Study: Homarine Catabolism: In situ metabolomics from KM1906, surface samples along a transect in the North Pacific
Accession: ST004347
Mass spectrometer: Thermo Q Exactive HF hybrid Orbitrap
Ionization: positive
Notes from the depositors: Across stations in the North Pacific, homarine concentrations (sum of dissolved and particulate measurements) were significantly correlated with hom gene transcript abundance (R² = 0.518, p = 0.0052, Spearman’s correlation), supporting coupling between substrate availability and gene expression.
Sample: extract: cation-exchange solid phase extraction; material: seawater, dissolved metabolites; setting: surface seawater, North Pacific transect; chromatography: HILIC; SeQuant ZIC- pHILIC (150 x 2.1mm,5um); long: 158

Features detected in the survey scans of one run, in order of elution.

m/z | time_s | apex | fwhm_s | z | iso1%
335.978 | 775 | 3.6e4 | 32 | - | -
315.920 | 775 | 2.6e4 | 47 | - | -
211.096 | 775 | 2.2e4 | 21 | - | -
124.041 | 775 | 1.8e4 | 15 | - | -
358.201 | 775 | 1.8e4 | 13 | - | -
168.946 | 776 | 7.8e4 | 71 | - | -
208.934 | 776 | 1.7e4 | 19 | - | -
356.880 | 777 | 9.3e4 | 59 | - | -
478.865 | 777 | 7.6e4 | 71 | 1 | 38
476.891 | 777 | 2.4e4 | 78 | - | -
170.154 | 777 | 1.8e4 | 76 | - | -
228.105 | 777 | 1.6e4 | 16 | - | -
240.918 | 778 | 6.0e4 | 62 | - | -
256.165 | 778 | 1.7e4 | 40 | - | -
300.885 | 779 | 7.6e4 | 67 | - | -
416.847 | 779 | 3.2e4 | 32 | - | -
179.064 | 779 | 2.1e4 | 22 | - | -
111.117 | 779 | 1.8e4 | 24 | - | -
127.112 | 779 | 1.6e4 | 23 | - | -
556.842 | 781 | 3.1e4 | 30 | - | -
353.906 | 781 | 2.1e4 | 58 | - | -
96.958 | 782 | 4.6e4 | 89 | - | -
93.070 | 782 | 1.7e4 | 30 | - | -
294.952 | 783 | 7.1e4 | 79 | - | -
399.891 | 783 | 6.6e4 | 66 | - | -
275.928 | 783 | 3.2e4 | 48 | - | -
338.870 | 783 | 3.1e4 | 49 | - | -
460.854 | 783 | 2.3e4 | 5 | - | -
477.868 | 783 | 2.2e4 | 56 | - | -
130.061 | 783 | 1.6e4 | 42 | - | -
219.936 | 783 | 1.6e4 | 22 | - | -
227.264 | 783 | 1.6e4 | 20 | - | -
482.836 | 783 | 2.2e4 | 49 | - | -
356.279 | 783 | 2.0e4 | 176 | - | -
272.143 | 783 | 1.9e4 | 79 | - | -
202.180 | 783 | 1.9e4 | 43 | - | -
620.780 | 783 | 1.8e4 | 58 | - | -
230.175 | 783 | 1.6e4 | 22 | - | -
162.929 | 784 | 6.2e4 | 90 | - | -
452.881 | 784 | 2.4e4 | 60 | - | -
178.993 | 784 | 2.0e4 | 15 | - | -
323.910 | 784 | 1.8e4 | 51 | - | -
124.041 | 784 | 1.8e4 | 17 | - | -
129.957 | 784 | 1.7e4 | 68 | - | -
268.893 | 785 | 2.1e4 | 69 | - | -
401.887 | 787 | 6.1e4 | 69 | - | -
314.147 | 787 | 1.9e4 | 23 | - | -
78.956 | 788 | 2.9e4 | 81 | - | -
202.144 | 788 | 1.9e4 | 106 | - | -
112.095 | 788 | 1.9e4 | 127 | - | -
191.988 | 791 | 2.5e4 | 13 | - | -
358.201 | 791 | 1.6e4 | 27 | - | -
174.112 | 792 | 1.8e4 | 45 | - | -
66.034 | 793 | 1.7e4 | 66 | - | -
176.093 | 793 | 1.6e4 | 98 | - | -
402.884 | 794 | 4.8e4 | 37 | - | -
141.074 | 794 | 2.2e4 | 7 | - | -
547.915 | 794 | 2.0e4 | 80 | - | -
202.933 | 794 | 1.6e4 | 58 | - | -
144.927 | 795 | 7.5e4 | 89 | - | -
304.899 | 795 | 3.4e4 | 68 | - | -
398.913 | 795 | 2.6e4 | 37 | - | -
102.128 | 796 | 7.5e4 | 30 | - | -
261.143 | 796 | 1.6e4 | 29 | - | -
480.861 | 797 | 1.8e4 | 57 | - | -
106.972 | 797 | 1.7e4 | 67 | - | -
552.871 | 798 | 3.9e4 | 74 | - | -
157.122 | 798 | 1.9e4 | 41 | - | -
340.348 | 798 | 1.6e4 | 71 | - | -
186.944 | 799 | 2.1e4 | 87 | - | -
416.861 | 799 | 1.7e4 | 73 | - | -
222.964 | 800 | 3.5e4 | 22 | - | -
136.950 | 800 | 2.3e4 | 74 | - | -
121.101 | 800 | 1.9e4 | 21 | - | -
468.941 | 800 | 1.8e4 | 7 | - | -
369.135 | 800 | 1.8e4 | 9 | - | -
375.887 | 800 | 1.6e4 | 19 | - | -
364.867 | 801 | 1.6e4 | 23 | - | -
393.957 | 803 | 2.2e4 | 30 | - | -
218.009 | 803 | 1.6e4 | 24 | - | -
130.065 | 804 | 1.8e4 | 116 | - | -
322.910 | 806 | 8.1e4 | 90 | - | -
382.877 | 806 | 6.9e4 | 69 | 1 | 26
457.880 | 806 | 2.2e4 | 94 | - | -
96.053 | 806 | 1.8e4 | 20 | - | -
77.039 | 807 | 3.2e4 | 35 | - | -
124.041 | 807 | 1.7e4 | 28 | - | -
166.064 | 809 | 1.8e4 | 123 | - | -
474.893 | 810 | 1.1e5 | 91 | 1 | 34
200.982 | 810 | 5.0e4 | 23 | - | -
397.915 | 810 | 4.4e4 | 90 | - | -
392.960 | 810 | 3.1e4 | 38 | - | -
473.897 | 810 | 2.8e4 | 21 | - | -
582.838 | 810 | 2.5e4 | 38 | - | -
120.972 | 810 | 2.1e4 | 71 | - | -
502.881 | 810 | 1.8e4 | 35 | - | -
186.149 | 810 | 1.8e4 | 37 | - | -
600.849 | 810 | 1.7e4 | 36 | - | -
574.852 | 810 | 1.6e4 | 32 | - | -
244.946 | 810 | 1.6e4 | 20 | - | -
469.938 | 811 | 7.5e4 | 75 | - | -
395.919 | 811 | 4.2e4 | 91 | - | -
440.906 | 811 | 1.9e4 | 93 | - | -
300.977 | 811 | 1.8e4 | 66 | - | -
344.892 | 811 | 1.7e4 | 44 | - | -
381.880 | 812 | 1.9e4 | 86 | - | -
84.045 | 812 | 1.6e4 | 23 | - | -
202.180 | 812 | 1.6e4 | 29 | - | -
85.051 | 813 | 5.3e4 | 13 | - | -
120.056 | 813 | 4.4e4 | 15 | - | -
203.956 | 813 | 4.2e4 | 61 | - | -
69.045 | 813 | 3.5e4 | 18 | - | -
137.057 | 813 | 3.0e4 | 10 | - | -
107.061 | 813 | 2.4e4 | 18 | - | -
140.021 | 813 | 1.8e4 | 70 | - | -
135.066 | 813 | 1.6e4 | 27 | - | -
60.058 | 814 | 6.0e4 | 97 | - | -
390.964 | 814 | 2.9e4 | 77 | - | -
144.081 | 814 | 2.3e4 | 22 | - | -
321.914 | 814 | 2.0e4 | 79 | - | -
99.056 | 814 | 6.9e4 | 69 | - | -
596.878 | 814 | 2.1e4 | 70 | - | -
261.143 | 814 | 1.9e4 | 10 | - | -
518.901 | 814 | 1.8e4 | 71 | - | -
202.922 | 815 | 5.8e4 | 73 | - | -
96.056 | 815 | 5.0e4 | 20 | - | -
422.869 | 815 | 4.6e4 | 54 | - | -
220.925 | 815 | 3.8e4 | 56 | - | -
114.066 | 815 | 1.8e4 | 72 | - | -
404.859 | 815 | 1.6e4 | 54 | - | -
172.097 | 816 | 1.8e4 | 79 | - | -
70.041 | 816 | 1.6e4 | 18 | - | -
102.128 | 817 | 7.0e4 | 222 | - | -
108.045 | 817 | 2.0e4 | 20 | - | -
109.065 | 817 | 1.9e4 | 113 | - | -
227.266 | 817 | 1.9e4 | 48 | - | -
111.117 | 817 | 1.8e4 | 37 | - | -
149.117 | 817 | 1.6e4 | 25 | - | -
86.061 | 818 | 1.1e5 | 269 | - | -
267.986 | 820 | 1.9e4 | 21 | - | -
76.076 | 820 | 1.6e4 | 36 | - | -
227.200 | 821 | 1.6e4 | 42 | - | -
115.087 | 821 | 1.6e4 | 15 | - | -
216.159 | 821 | 1.6e4 | 12 | - | -
142.948 | 822 | 4.2e4 | 51 | - | -
89.060 | 822 | 1.7e4 | 94 | - | -
321.967 | 823 | 2.1e4 | 21 | - | -
224.022 | 823 | 2.0e4 | 17 | - | -
578.867 | 823 | 1.9e4 | 63 | - | -
468.942 | 823 | 1.7e4 | 39 | - | -
95.024 | 824 | 7.6e4 | 295 | - | -
451.927 | 824 | 2.0e4 | 39 | - | -
101.079 | 824 | 1.6e4 | 30 | - | -
270.040 | 825 | 4.1e4 | 16 | - | -
369.135 | 825 | 1.6e4 | 44 | - | -
602.881 | 826 | 4.2e4 | 17 | - | -
364.027 | 826 | 3.8e4 | 17 | - | -
247.968 | 826 | 2.8e4 | 16 | - | -
448.959 | 826 | 2.3e4 | 13 | - | -
420.929 | 826 | 2.1e4 | 16 | - | -
642.873 | 826 | 2.0e4 | 21 | - | -
288.994 | 826 | 2.0e4 | 17 | - | -
248.960 | 826 | 2.0e4 | 15 | - | -
348.050 | 826 | 1.6e4 | 11 | - | -
308.939 | 827 | 4.2e4 | 17 | - | -
309.973 | 827 | 3.9e4 | 20 | - | -
286.957 | 827 | 3.4e4 | 21 | - | -
262.938 | 827 | 2.7e4 | 17 | - | -
195.088 | 827 | 1.9e4 | 12 | - | -
471.942 | 827 | 1.8e4 | 10 | - | -
268.947 | 829 | 8.4e4 | 18 | - | -
542.914 | 829 | 4.0e4 | 19 | - | -
246.004 | 829 | 2.9e4 | 16 | - | -
470.940 | 829 | 8.8e4 | 14 | - | -
524.904 | 829 | 4.9e4 | 19 | - | -
313.983 | 829 | 3.9e4 | 33 | - | -
364.935 | 829 | 2.4e4 | 14 | - | -
362.993 | 829 | 1.8e4 | 13 | - | -
121.101 | 829 | 1.6e4 | 8 | - | -
124.041 | 829 | 1.6e4 | 23 | - | -
140.021 | 829 | 1.6e4 | 26 | - | -
465.985 | 830 | 2.7e4 | 12 | - | -
456.883 | 832 | 3.5e4 | 40 | - | -
319.107 | 832 | 2.9e4 | 16 | - | -
210.196 | 832 | 1.9e4 | 70 | - | -
444.003 | 832 | 1.7e4 | 10 | - | -
318.939 | 833 | 5.5e4 | 28 | - | -
140.107 | 834 | 1.6e4 | 70 | - | -
362.928 | 836 | 2.0e4 | 57 | - | -
93.045 | 836 | 2.0e4 | 176 | - | -
504.861 | 837 | 1.7e4 | 11 | - | -
315.300 | 837 | 1.6e4 | 7 | - | -
229.199 | 839 | 1.7e4 | 22 | - | -
522.872 | 839 | 1.6e4 | 60 | - | -
500.890 | 840 | 2.6e4 | 39 | - | -
164.930 | 840 | 2.3e4 | 12 | - | -
323.910 | 840 | 2.2e4 | 13 | - | -
274.932 | 840 | 1.7e4 | 13 | - | -
244.933 | 840 | 1.7e4 | 64 | - | -
170.118 | 840 | 1.6e4 | 14 | - | -
